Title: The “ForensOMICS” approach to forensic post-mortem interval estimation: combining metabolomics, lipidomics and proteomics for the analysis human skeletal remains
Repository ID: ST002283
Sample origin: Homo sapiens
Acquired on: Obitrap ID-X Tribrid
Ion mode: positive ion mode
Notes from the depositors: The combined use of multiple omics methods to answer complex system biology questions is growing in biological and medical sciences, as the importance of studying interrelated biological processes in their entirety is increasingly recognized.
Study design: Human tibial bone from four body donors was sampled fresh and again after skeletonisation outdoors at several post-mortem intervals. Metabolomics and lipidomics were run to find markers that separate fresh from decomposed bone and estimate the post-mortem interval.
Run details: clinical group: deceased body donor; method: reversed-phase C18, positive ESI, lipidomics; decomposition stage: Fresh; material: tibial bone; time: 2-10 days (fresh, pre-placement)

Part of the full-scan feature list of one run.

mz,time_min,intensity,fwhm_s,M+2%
666.4681,6.05,3.1e5,18,-
395.3577,6.05,2.8e5,30,-
466.4118,6.07,1.5e6,4,-
510.4379,6.07,1.3e6,3,-
584.4745,6.07,1.3e6,4,-
879.6133,6.07,1.1e6,4,-
776.5743,6.07,1.0e6,4,-
646.4703,6.07,9.7e5,30,-
628.4646,6.07,9.7e5,4,-
836.5899,6.07,9.7e5,4,-
747.5684,6.07,9.4e5,4,-
572.4334,6.07,8.7e5,42,-
645.4995,6.07,8.7e5,4,-
554.4639,6.07,8.5e5,3,-
672.5272,6.07,8.2e5,4,-
1096.7944,6.07,7.0e5,3,-
1008.7417,6.07,6.6e5,4,-
728.5885,6.07,6.6e5,5,-
566.4792,6.07,6.1e5,3,-
717.5222,6.07,5.7e5,3,-
658.4760,6.07,5.3e5,10,-
436.4012,6.07,4.8e5,4,-
805.5748,6.07,4.8e5,2,-
438.3441,6.07,4.5e5,7,-
945.6530,6.07,4.5e5,7,-
598.4903,6.07,4.4e5,4,-
844.5877,6.07,4.3e5,5,-
629.5041,6.07,4.0e5,9,-
779.0502,6.07,3.8e5,4,-
392.3388,6.07,3.7e5,8,-
921.6926,6.07,3.7e5,3,-
859.1052,6.07,3.3e5,3,-
487.3622,6.07,3.1e5,9,-
994.7542,6.07,3.0e5,5,-
443.3377,6.07,3.0e5,3,-
1038.7805,6.07,2.9e5,3,-
665.4213,6.07,2.7e5,3,-
1024.6797,6.08,4.2e5,6,-
536.5052,6.08,3.2e5,7,-
595.4845,6.11,2.8e5,6,-
452.4477,6.15,3.0e5,5,-
578.4146,6.19,4.8e5,32,-
952.3014,6.19,4.3e5,6,74
924.2709,6.20,7.0e5,5,105
539.0509,6.20,4.3e5,17,-
593.0896,6.20,4.2e5,19,-
612.4286,6.20,3.6e5,5,-
857.6000,6.25,1.3e6,13,-
514.4263,6.25,1.3e6,10,-
607.0963,6.25,6.8e5,14,-
778.5487,6.25,5.8e5,7,-
621.7715,6.25,5.8e5,43,-
861.6708,6.25,5.5e5,8,-
636.4475,6.25,5.2e5,7,-
638.9745,6.25,4.9e5,14,-
923.6394,6.25,4.7e5,5,-
866.0991,6.25,4.5e5,6,-
568.4023,6.25,4.4e5,15,-
585.4427,6.25,4.1e5,6,-
524.4534,6.25,3.9e5,4,-
576.4125,6.25,3.9e5,13,-
598.4901,6.25,3.8e5,6,-
642.5162,6.25,3.7e5,5,-
622.4408,6.25,3.7e5,5,-
480.3910,6.25,3.5e5,5,-
888.6142,6.25,3.3e5,3,-
453.3995,6.25,3.2e5,8,-
773.6190,6.25,3.0e5,12,-
509.7003,6.25,3.0e5,13,-
673.5305,6.25,2.9e5,13,-
695.5119,6.25,2.8e5,2,-
568.4794,6.25,2.7e5,13,-
533.7193,6.26,7.5e5,48,-
541.4517,6.26,3.4e5,9,-
680.5835,6.26,3.2e5,3,-
592.7552,6.27,6.8e5,13,-
691.5762,6.27,4.2e5,6,-
480.4272,6.27,3.2e5,5,-
368.3902,6.27,2.7e5,6,-
519.0439,6.28,5.9e5,18,-
744.2622,6.30,3.2e5,6,-
448.3881,6.33,1.2e6,8,-
835.5869,6.34,1.6e6,12,-
496.4223,6.34,1.4e6,17,-
452.3962,6.34,1.3e6,27,-
992.7469,6.34,1.1e6,5,-
858.1020,6.34,1.1e6,13,-
904.6941,6.34,1.1e6,25,-
948.7205,6.34,8.8e5,18,21
816.6416,6.34,8.6e5,5,-
654.5681,6.34,7.6e5,8,-
734.5225,6.34,7.4e5,9,-
550.4204,6.34,6.2e5,28,-
1125.8288,6.34,6.0e5,15,-
920.6891,6.34,5.8e5,14,-
705.0136,6.34,5.8e5,16,-
546.4318,6.34,5.2e5,5,-
791.5944,6.34,4.7e5,13,-
469.3636,6.34,4.4e5,12,-
1009.7450,6.34,3.4e5,11,-
965.7178,6.34,3.3e5,11,-
644.5991,6.34,3.2e5,8,-
761.5480,6.34,3.1e5,11,-
612.5057,6.34,3.1e5,3,-
922.6690,6.34,3.0e5,10,-
777.5782,6.34,3.0e5,6,-
844.5877,6.34,2.9e5,12,-
659.5158,6.35,1.3e6,10,-
1036.7729,6.35,9.5e5,11,-
682.5992,6.35,8.4e5,5,-
876.6623,6.35,5.9e5,11,-
901.6265,6.35,5.5e5,3,-
716.5533,6.35,5.3e5,13,-
708.5130,6.35,5.0e5,11,-
1053.7709,6.35,3.5e5,5,-
815.0789,6.35,3.3e5,6,-
1168.8510,6.36,8.3e5,7,-
592.4209,6.36,7.6e5,25,-
536.4046,6.36,3.1e5,33,-
862.6255,6.37,1.4e6,5,28
706.5397,6.37,4.4e5,5,-
709.8778,6.38,3.3e5,4,-
823.5292,6.39,4.3e5,9,-
708.8616,6.39,7.7e5,4,-
698.3499,6.39,7.7e5,4,-
1074.3346,6.40,9.9e5,6,-
1141.8220,6.40,3.5e5,9,-
1185.8490,6.40,3.0e5,10,-
371.2660,6.41,1.4e6,7,-
787.5285,6.41,1.2e6,9,16
721.5867,6.41,8.3e5,7,-
741.5319,6.41,7.5e5,8,-
685.5675,6.41,4.6e5,3,-
1065.8496,6.41,4.2e5,3,-
824.5312,6.41,3.2e5,9,-
1111.3354,6.41,3.2e5,5,-
1076.8414,6.42,9.6e5,5,-
756.5388,6.42,8.3e5,15,-
726.0604,6.42,7.3e5,6,-
790.5388,6.42,4.6e5,5,-
1107.8279,6.42,3.3e5,5,-
612.7622,6.42,3.0e5,22,-
793.5460,6.43,6.2e5,9,-
1073.8338,6.44,6.6e5,5,-
733.5543,6.46,4.4e5,16,-
845.5104,6.47,2.8e5,4,-
794.5481,6.48,4.4e5,4,-
782.5707,6.49,9.5e5,6,-
855.5153,6.49,3.2e5,11,-
665.7970,6.50,3.4e5,4,-
509.7002,6.50,3.3e5,10,-
541.4376,6.50,4.0e5,2,-
680.5837,6.51,7.1e5,20,-
480.3910,6.51,4.0e5,7,-
668.9845,6.51,2.9e5,12,-
642.1137,6.51,2.8e5,4,-
1168.8512,6.52,7.8e5,7,-
1052.7681,6.52,5.7e5,7,-
554.4640,6.52,5.1e5,4,-
1184.8461,6.52,4.5e5,5,-
1140.8200,6.52,4.4e5,7,-
844.5878,6.52,3.2e5,8,-
531.3881,6.52,3.0e5,4,-
700.5586,6.52,2.9e5,5,-
549.9188,6.54,1.6e6,42,-
527.9058,6.54,1.1e6,42,-
593.0896,6.54,4.7e5,10,-
654.5673,6.54,3.6e5,8,-
946.1553,6.54,3.2e5,6,-
624.9595,6.54,3.1e5,7,-
724.5075,6.55,4.8e5,7,-
717.5221,6.55,3.9e5,16,-
808.5861,6.55,3.9e5,5,-
616.9608,6.55,3.6e5,8,-
751.5736,6.55,3.5e5,5,-
1199.7738,6.56,5.5e5,6,-
558.4180,6.60,4.6e5,8,-
652.4509,6.60,3.7e5,4,-
829.6803,6.60,2.8e5,8,-
700.2355,6.61,4.9e5,4,-
701.2360,6.61,3.8e5,4,-
728.2670,6.61,2.9e5,4,43
624.5208,6.62,8.4e5,7,-
661.5294,6.63,6.3e5,7,-
558.4739,6.65,5.0e5,6,-
625.5242,6.65,4.5e5,7,-
536.4047,6.65,3.1e5,23,-
538.4480,6.68,5.6e5,5,-
594.5106,6.68,4.9e5,5,-
549.0635,6.68,4.0e5,24,-
622.5418,6.69,3.9e5,4,-
519.7124,6.69,3.0e5,6,-
543.4023,6.69,2.8e5,5,-
491.8774,6.70,4.1e5,30,-
539.4569,6.70,3.6e5,6,-
612.4287,6.70,3.5e5,6,-
557.9162,6.71,1.4e6,29,-
594.4465,6.71,1.2e6,34,-
378.3594,6.71,1.2e6,33,-
760.5784,6.71,9.1e5,5,-
